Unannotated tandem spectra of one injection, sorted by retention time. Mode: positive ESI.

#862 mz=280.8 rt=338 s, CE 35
112.9:100 122.9:5 196.8:81 206.9:4 212.9:5

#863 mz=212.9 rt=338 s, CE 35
73.3:3 124.1:1 125.4:1 127.0:15 136.3:3 140.0:1 141.2:9 142.2:4 144.2:5 168.4:3 194.0:1 195.1:27 196.2:27 213.0:100

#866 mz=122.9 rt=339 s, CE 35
67.1:37 81.1:100

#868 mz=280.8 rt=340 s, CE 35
112.9:100 122.9:4 196.8:75 204.9:4 206.8:5 212.9:1

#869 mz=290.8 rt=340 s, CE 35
123.0:3 206.8:100 215.0:2

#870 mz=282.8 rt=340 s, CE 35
112.9:29 114.9:100 122.9:3 125.0:2 196.8:12 198.8:89 206.8:5 209.1:16

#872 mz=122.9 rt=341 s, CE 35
81.1:100 104.1:62

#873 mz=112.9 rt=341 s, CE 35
85.4:95 96.0:100

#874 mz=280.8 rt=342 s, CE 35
112.9:100 122.2:3 123.0:4 144.2:1 196.8:80 204.9:11 207.0:12 212.9:1

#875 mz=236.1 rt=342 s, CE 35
133.0:3 149.1:100 152.0:2 177.0:32 192.0:62

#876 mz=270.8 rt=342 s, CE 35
112.9:100 186.9:1 212.8:2

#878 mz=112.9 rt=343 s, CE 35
69.1:16 70.0:35 86.2:38 94.1:25 97.0:4 104.7:100

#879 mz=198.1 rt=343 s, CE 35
60.0:2 95.2:5 154.1:100

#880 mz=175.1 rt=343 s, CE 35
60.0:54 70.0:8 72.1:3 112.1:6 114.1:5 115.1:3 116.1:60 130.1:38 140.1:3 157.2:82 158.1:100

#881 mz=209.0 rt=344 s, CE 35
95.0:1 123.0:2 125.0:4 190.9:50 191.9:100

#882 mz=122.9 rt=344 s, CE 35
78.9:14 81.3:100 82.1:5 84.0:8 91.1:37 95.2:42 99.6:18 103.1:35 104.0:8 105.1:9 113.6:62 114.6:18 122.8:38

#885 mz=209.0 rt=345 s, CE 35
94.9:1 125.0:1 191.0:54 192.0:100

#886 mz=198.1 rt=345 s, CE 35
60.1:2 95.0:5 154.1:100

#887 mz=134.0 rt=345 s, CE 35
74.1:1 87.1:13 88.1:62 115.9:100 117.0:3

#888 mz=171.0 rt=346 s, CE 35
67.3:1 73.3:1 89.1:10 100.0:1 101.1:2 112.1:2 117.2:3 124.1:2 125.0:2 126.0:20 127.2:6 128.2:1 131.1:3 144.2:2 145.2:5 154.3:13 155.0:100 163.5:1

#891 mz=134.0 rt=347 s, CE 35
74.1:2 87.2:9 88.0:50 116.0:100 117.0:1

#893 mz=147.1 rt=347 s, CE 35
101.2:2 130.0:100

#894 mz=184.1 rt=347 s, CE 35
60.0:12 71.0:3 86.0:100 104.1:1 125.1:31 138.1:2 166.2:4

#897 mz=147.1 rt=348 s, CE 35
101.0:1 130.0:100

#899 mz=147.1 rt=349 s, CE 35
102.0:1 131.0:100

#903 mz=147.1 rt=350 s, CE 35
101.0:1 130.0:100

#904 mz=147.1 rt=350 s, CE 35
102.2:1 131.1:100

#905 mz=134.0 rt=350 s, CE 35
74.0:2 88.0:43 115.9:100 122.1:1 123.1:3 124.4:4

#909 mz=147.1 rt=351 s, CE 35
101.1:2 130.0:100

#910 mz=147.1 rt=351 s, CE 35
102.1:1 131.0:100

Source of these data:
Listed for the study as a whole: Physcomitrium patens, blank sample
Mass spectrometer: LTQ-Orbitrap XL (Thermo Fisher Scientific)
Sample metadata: strain: Gransden; tissue: gametophore; organism: Physcomitrium patens; treatment: 14C treatment
Title: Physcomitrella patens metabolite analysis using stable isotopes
